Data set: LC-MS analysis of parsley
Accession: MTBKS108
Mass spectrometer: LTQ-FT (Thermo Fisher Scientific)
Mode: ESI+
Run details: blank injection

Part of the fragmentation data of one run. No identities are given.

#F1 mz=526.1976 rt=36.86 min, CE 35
m/z 301.8101:14.7|323.9757:20.4|433.7978:13.1|452.3237:7.9|463.1830:28.4|488.8015:11.7|494.8190:74.7|504.2022:11.6|507.9178:100.0|508.7628:20.8|516.6045:15.5

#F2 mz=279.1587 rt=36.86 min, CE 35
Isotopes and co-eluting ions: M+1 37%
m/z 94.8768:3.3|147.0491:3.7|148.9450:25.7|160.9004:3.4|166.9388:7.9|201.0905:2.5|204.8502:100.0|222.9052:3.6|233.2830:2.8|243.1129:2.6|261.1725:14.6

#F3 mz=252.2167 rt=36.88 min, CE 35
m/z 110.9196:2.8|150.9422:2.9|193.0043:2.7|207.1273:100.0|210.9539:31.3|215.7665:2.0|217.1221:4.7|228.8352:2.0|234.1283:11.9|235.0568:5.1

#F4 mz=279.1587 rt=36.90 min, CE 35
m/z 117.8896:2.3|147.1654:2.0|149.0332:31.8|166.9299:10.8|200.9958:3.4|203.2604:3.4|204.8898:100.0|233.0984:3.1|247.1030:2.4|261.1763:21.7

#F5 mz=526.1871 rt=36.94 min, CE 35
m/z 234.9491:34.7|444.7078:21.0|462.9726:37.8|463.9741:18.2|467.2696:62.6|470.8376:64.5|479.7792:44.7|482.9424:29.3|490.8549:17.0|508.0302:100.0|518.5876:48.5

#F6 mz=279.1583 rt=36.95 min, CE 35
m/z 94.9825:3.0|149.0411:37.5|166.8347:8.7|204.8177:100.0|221.1746:4.3|232.9346:2.5|243.1414:2.8|250.9000:2.9|261.0163:14.5

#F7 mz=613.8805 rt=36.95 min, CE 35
m/z 297.8333:72.1|341.0168:73.9|359.0795:29.7|422.4324:43.1|446.9379:16.3|470.0839:27.5|488.7621:92.0|517.2674:47.6|524.0074:31.9|541.3378:100.0|575.9276:61.2|595.8289:91.4|596.8497:31.9

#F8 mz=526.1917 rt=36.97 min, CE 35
m/z 290.8439:15.8|413.8011:30.8|444.4845:55.7|454.1435:26.0|457.9377:15.9|467.0294:100.0|486.2142:62.4|507.6740:37.6

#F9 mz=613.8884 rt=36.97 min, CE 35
m/z 355.9658:53.3|578.0651:76.8|584.5734:89.5|598.1522:100.0

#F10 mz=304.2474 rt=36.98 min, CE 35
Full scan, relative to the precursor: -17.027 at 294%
m/z 100.8931:2.0|136.1349:3.0|164.9422:3.4|181.0052:2.1|183.0615:6.2|184.9817:7.1|199.1966:8.1|224.9580:9.8|240.9601:20.2|245.8397:4.3|248.0247:3.2|259.2968:7.8|262.3055:6.1|262.9697:90.5|267.8084:2.8|269.0527:2.4|274.1553:5.2|276.1347:2.0|286.0740:100.0|286.9141:92.4|295.1660:6.5

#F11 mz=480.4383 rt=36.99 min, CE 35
m/z 263.9681:22.1|320.8893:31.8|353.1962:20.5|381.8955:58.2|391.2650:100.0|401.3187:32.1|416.4596:61.5|421.3742:33.7|434.1283:48.2|436.0623:16.1|438.7934:78.4|444.2737:15.5|446.7643:23.6|462.3943:89.2|463.1049:92.7|466.1363:64.8

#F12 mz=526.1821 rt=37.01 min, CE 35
m/z 272.1902:100.0|395.1307:39.1|467.3136:36.8|498.5207:54.5|508.3669:72.7

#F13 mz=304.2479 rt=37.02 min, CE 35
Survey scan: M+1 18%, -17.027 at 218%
m/z 112.9474:6.1|196.2190:2.3|199.2335:4.6|201.0038:2.0|212.9785:4.3|233.2832:6.5|241.0381:35.4|245.1511:5.8|248.1871:2.0|256.7882:2.2|257.8919:11.9|258.9787:15.2|262.1187:9.6|262.8035:64.5|268.3102:2.7|269.2227:6.4|270.0071:3.5|281.8267:6.4|285.2662:12.2|286.2180:37.2|286.9828:100.0|292.7429:4.8

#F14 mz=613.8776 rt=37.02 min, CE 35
m/z 524.2468:20.0|534.1783:39.1|567.8207:100.0|572.8635:35.3|579.3400:37.2|596.0704:44.5

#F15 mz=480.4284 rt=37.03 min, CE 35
m/z 334.1276:21.2|352.7693:24.7|361.3327:26.4|394.9720:22.9|417.8072:39.6|419.3418:39.8|433.7123:53.6|437.9332:24.7|438.8221:34.9|444.2717:93.8|452.3047:22.6|462.1359:100.0|463.0186:28.1

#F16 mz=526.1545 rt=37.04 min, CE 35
m/z 373.9883:56.2|379.0845:28.7|419.8856:78.9|437.7723:22.6|446.3228:75.4|458.8196:81.6|463.1373:27.0|484.8211:52.9|490.5139:62.5|500.8427:28.9|507.2064:38.8|508.1202:100.0

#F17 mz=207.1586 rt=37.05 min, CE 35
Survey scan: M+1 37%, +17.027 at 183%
m/z 88.9689:24.9|100.9189:2.8|119.0584:2.4|133.0224:47.9|145.0443:41.3|151.0032:100.0|166.0866:3.6|189.0278:8.6

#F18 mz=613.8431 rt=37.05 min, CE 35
m/z 289.1613:57.0|323.3049:89.9|410.4176:32.6|472.1689:98.2|482.8195:15.7|492.2756:47.2|539.8813:21.2|568.1252:23.1|574.7343:72.5|595.3972:41.7|597.8006:23.0|605.0975:100.0

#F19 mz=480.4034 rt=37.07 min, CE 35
m/z 136.8736:66.0|434.8610:87.2|438.8487:100.0|464.2048:70.2|466.1129:78.9

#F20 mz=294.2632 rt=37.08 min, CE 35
m/z 248.9998:100.0|276.1043:5.9|276.8457:3.0

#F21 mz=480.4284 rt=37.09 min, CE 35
m/z 346.1959:8.9|363.3096:18.6|367.2535:15.9|389.1940:44.9|398.6638:10.3|420.9970:18.6|434.3071:59.6|437.0134:41.9|438.8928:32.8|440.7850:39.4|445.2388:45.2|461.8791:39.8|462.8105:100.0

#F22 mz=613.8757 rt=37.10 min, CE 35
m/z 207.9452:33.2|358.2346:45.0|498.5118:41.0|527.4885:100.0|568.3864:48.3|591.4622:87.4

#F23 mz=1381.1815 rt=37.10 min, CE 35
m/z 1352.9143:100.0

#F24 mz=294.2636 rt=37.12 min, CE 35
m/z 231.1069:2.7|249.1967:100.0|252.9700:2.2|276.1225:3.5

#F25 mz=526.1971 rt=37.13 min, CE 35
m/z 430.0692:24.0|479.8750:81.2|482.3981:68.5|507.7482:50.2|513.1937:100.0

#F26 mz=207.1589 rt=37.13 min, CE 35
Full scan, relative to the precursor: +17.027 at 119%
m/z 88.9600:18.1|106.9136:2.7|132.9417:48.2|145.0744:33.9|147.0093:2.0|151.0183:100.0|166.0744:2.9|188.9831:8.6

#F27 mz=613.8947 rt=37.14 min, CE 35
m/z 357.3051:24.5|463.3884:89.1|535.3748:66.3|572.1263:23.2|582.2219:37.6|596.3365:61.7|597.5799:15.2|603.6844:100.0

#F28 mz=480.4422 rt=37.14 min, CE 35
m/z 276.0865:41.1|306.2657:32.7|335.3857:20.9|368.2166:100.0|426.1578:35.1|433.6579:27.0|462.0602:56.7|463.2670:23.0

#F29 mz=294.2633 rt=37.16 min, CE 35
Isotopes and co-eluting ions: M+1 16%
m/z 249.1483:100.0|276.0929:3.1

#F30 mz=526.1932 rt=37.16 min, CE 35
m/z 327.2700:29.1|464.1450:50.8|466.8517:19.4|483.1268:27.4|484.2978:29.0|508.2987:100.0|510.5873:33.8

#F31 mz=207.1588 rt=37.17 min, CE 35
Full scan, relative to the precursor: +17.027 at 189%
m/z 88.8790:21.0|101.0034:3.4|123.0311:2.5|132.9524:54.6|145.0085:36.3|150.9712:100.0|165.9462:2.2|178.9462:2.5|189.0253:9.1

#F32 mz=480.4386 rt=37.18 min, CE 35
m/z 199.1698:38.2|242.7291:38.2|246.8345:32.9|350.0478:74.7|379.3365:82.6|419.0247:43.5|420.7318:38.2|425.0475:51.3|426.9956:67.4|434.9489:62.0|442.7070:27.6|444.7011:93.8|457.0375:43.4|462.0500:100.0

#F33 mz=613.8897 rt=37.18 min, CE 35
m/z 268.0830:54.3|357.1281:22.8|538.1039:30.1|538.9993:47.3|566.2700:100.0|575.9971:61.5|595.6489:96.6

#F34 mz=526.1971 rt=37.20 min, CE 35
m/z 301.8449:100.0|393.8105:99.3|462.0563:90.4|471.8604:38.8|480.1501:60.1|484.4150:82.1|487.5383:22.2|489.7642:29.7|490.5279:52.6|494.2876:27.0|498.5029:65.0|508.4012:27.0

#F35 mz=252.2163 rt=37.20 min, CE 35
m/z 207.1747:100.0|210.9242:26.6|217.0901:5.6|228.7468:4.0|234.0877:7.2|235.1724:3.8

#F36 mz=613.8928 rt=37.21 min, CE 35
m/z 311.0810:45.5|357.9116:35.7|377.9825:83.2|499.3230:45.7|501.0139:49.4|521.0891:20.2|524.3098:47.2|541.8848:75.5|554.3207:97.2|560.7945:39.2|577.9168:100.0

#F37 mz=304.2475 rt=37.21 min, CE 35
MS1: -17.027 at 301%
m/z 160.0976:5.8|185.2225:4.0|199.1166:22.1|227.9235:5.6|234.1828:3.2|237.8212:4.3|240.9129:32.4|244.2846:15.7|246.0120:4.7|255.0871:3.2|257.9139:18.0|259.0882:14.1|261.8033:13.3|262.9007:100.0|263.8985:11.5|268.1763:4.9|269.0877:5.4|280.9919:5.7|285.0097:4.9|286.1248:66.9|286.8018:86.1|289.0876:9.9

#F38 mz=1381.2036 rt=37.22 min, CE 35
m/z 1363.0237:100.0

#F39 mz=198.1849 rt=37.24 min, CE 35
m/z 67.0153:14.4|68.9054:54.6|72.0097:18.4|78.9362:20.3|80.9497:50.6|82.9919:100.0|86.0377:15.1|92.9987:54.3|94.9343:43.4|96.9715:97.1|100.0451:39.4|106.9789:59.9|108.9861:13.2|111.0396:33.5|114.0634:42.7|120.9806:68.5|125.0967:20.7|128.0837:29.2|135.1189:11.7|156.1522:13.0|163.1975:15.0|180.1212:26.2

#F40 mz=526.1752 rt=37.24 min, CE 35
m/z 434.0959:11.7|435.6929:70.6|445.4843:31.1|446.2794:25.5|451.6851:40.7|462.9477:18.5|465.9581:14.4|467.1192:57.3|480.1304:53.5|498.9280:28.3|507.8367:100.0|508.8814:32.6|514.7607:47.0

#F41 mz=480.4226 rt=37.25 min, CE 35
m/z 304.9770:34.8|345.8820:54.8|350.2482:21.6|360.3352:34.1|367.2288:59.0|416.7326:34.0|417.6597:67.3|424.8351:47.1|441.6969:50.3|443.9007:61.3|446.9774:76.9|456.9472:21.6|462.2001:100.0|462.9038:28.1

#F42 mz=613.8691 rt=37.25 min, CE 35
m/z 340.8532:84.8|358.1476:95.8|456.3223:37.2|487.1918:64.5|551.0934:57.0|584.1364:69.1|595.0366:33.2|595.9520:45.0|597.4057:41.1|613.8659:100.0

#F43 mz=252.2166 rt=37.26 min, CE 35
m/z 151.0512:4.3|176.1418:2.4|207.0949:100.0|210.9719:18.2|217.1181:2.8|224.1238:2.5|228.9347:5.2|234.1765:12.6|235.0792:3.5

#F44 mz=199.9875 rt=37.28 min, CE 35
m/z 83.9181:2.7|97.9858:2.0|158.8422:100.0|181.0651:2.4|182.1401:4.5

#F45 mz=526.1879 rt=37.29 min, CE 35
m/z 371.2964:21.3|414.0591:15.6|418.3048:19.7|467.0378:78.3|470.0909:17.1|471.0541:14.2|485.0701:51.2|497.8906:51.2|506.5237:24.7|507.9445:100.0|512.4106:78.0

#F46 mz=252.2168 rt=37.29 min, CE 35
m/z 117.0584:2.0|118.0546:3.2|207.0840:100.0|211.0387:14.6|229.0526:2.6|234.0689:12.3|235.0184:3.2

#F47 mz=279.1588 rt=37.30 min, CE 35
m/z 149.0166:37.6|166.9422:8.7|201.1626:3.4|204.9747:100.0|219.2463:5.2|221.2104:4.5|223.0796:3.1|233.1518:2.0|236.9800:2.0|237.8894:2.2|243.2369:5.0|261.0609:14.4

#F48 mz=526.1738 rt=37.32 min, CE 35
m/z 238.1188:20.1|353.4253:24.1|373.3923:81.8|419.7608:22.2|426.8182:39.7|452.7452:61.3|462.3570:45.3|463.0857:100.0|464.2021:47.5|475.0309:51.3|498.1700:57.4|507.4944:100.0

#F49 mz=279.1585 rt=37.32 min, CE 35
m/z 95.0054:3.3|135.0534:2.5|148.9169:38.6|150.9814:2.1|155.1939:2.2|167.0409:10.4|201.1616:2.4|204.8252:100.0|221.1713:2.7|222.9940:3.8|238.1407:3.7|243.2567:2.5|261.0215:13.9

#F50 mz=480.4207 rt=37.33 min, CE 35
m/z 307.1809:26.8|349.2265:21.1|351.2703:81.7|360.0240:38.0|374.2030:100.0|390.0504:54.4|391.1154:54.5|399.0558:21.4|416.9558:32.3|433.7260:17.4|437.2366:19.3|438.9353:63.0|461.2467:23.0|462.7570:60.7

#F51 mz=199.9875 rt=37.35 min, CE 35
m/z 83.0102:3.3|158.8915:100.0|181.1939:2.4|182.0283:2.7

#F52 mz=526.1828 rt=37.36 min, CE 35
m/z 230.7375:65.6|266.0970:57.8|395.9041:37.8|400.3900:48.8|413.7805:40.6|437.2020:60.5|442.2658:32.3|445.1284:37.7|463.1129:100.0|472.2609:57.9|480.1135:40.6|482.8670:43.5|484.9729:23.9|490.6986:40.3|508.7029:17.8|509.3121:34.8

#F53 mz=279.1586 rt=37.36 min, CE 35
m/z 121.0765:4.3|146.9935:2.7|149.0330:34.7|159.1382:2.6|166.8420:9.6|201.1276:3.9|204.2385:8.1|204.8715:100.0|220.0667:3.8|221.1733:7.2|232.8932:5.0|238.0233:4.2|250.9351:5.4|261.0499:14.9|269.7624:2.7

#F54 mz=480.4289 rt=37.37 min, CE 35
m/z 181.8348:16.2|202.9682:23.3|241.2180:17.5|302.1761:32.0|366.3392:21.8|381.9730:10.4|421.3342:33.3|423.2122:11.8|427.0503:61.6|438.8658:72.1|445.3890:19.0|455.7837:41.5|458.0691:51.2|461.9182:100.0|462.6857:76.5

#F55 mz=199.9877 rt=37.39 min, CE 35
m/z 110.9615:2.3|112.0109:2.2|158.9541:100.0|176.9804:2.1|181.2254:2.2|181.9919:2.8

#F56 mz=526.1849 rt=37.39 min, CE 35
m/z 243.1231:19.3|400.8010:33.8|415.3857:13.9|435.0784:43.7|444.7859:17.9|446.9343:32.8|480.0424:100.0|480.8235:27.0|484.8955:35.5|491.8483:18.0|507.4668:51.5

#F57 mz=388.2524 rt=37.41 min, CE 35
m/z 370.6123:7.4|371.3164:100.0

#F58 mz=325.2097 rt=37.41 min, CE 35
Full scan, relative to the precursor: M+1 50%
m/z 213.1440:2.8|268.1634:33.6|269.1844:100.0|278.9240:4.3|280.1536:2.1|282.8956:2.1|307.1241:2.6

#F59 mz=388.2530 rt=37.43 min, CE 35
m/z 371.2299:100.0

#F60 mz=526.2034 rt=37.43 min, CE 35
m/z 444.1611:12.6|445.3027:21.2|452.2960:32.2|481.3649:57.9|482.7220:45.8|484.7999:24.7|489.3609:30.7|497.3890:11.5|508.2894:100.0|510.4230:20.1

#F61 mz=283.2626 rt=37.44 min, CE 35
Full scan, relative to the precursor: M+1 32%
m/z 95.0091:22.8|96.9883:7.5|109.0388:19.2|112.8947:3.1|121.1343:10.4|122.9043:11.0|134.9994:25.9|149.1269:17.9|155.1008:4.0|157.0139:3.0|162.9955:7.0|165.1132:7.8|168.9818:6.3|177.0842:9.8|181.0718:4.5|191.1055:7.4|207.0993:3.5|224.8882:3.0|227.1078:6.4|236.9548:6.4|253.8874:3.1|265.1997:100.0

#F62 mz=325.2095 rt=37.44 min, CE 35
m/z 268.1022:38.3|269.1562:100.0|278.8710:3.6|307.0172:4.2

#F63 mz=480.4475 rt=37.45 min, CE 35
m/z 146.8613:7.8|286.9970:20.7|318.7932:11.9|382.0919:23.8|387.9810:16.6|391.2566:9.2|407.7197:6.4|420.8339:57.1|423.8845:15.2|435.0951:17.3|437.3889:20.0|443.8342:29.0|448.1568:10.5|462.5243:100.0|465.8466:13.2
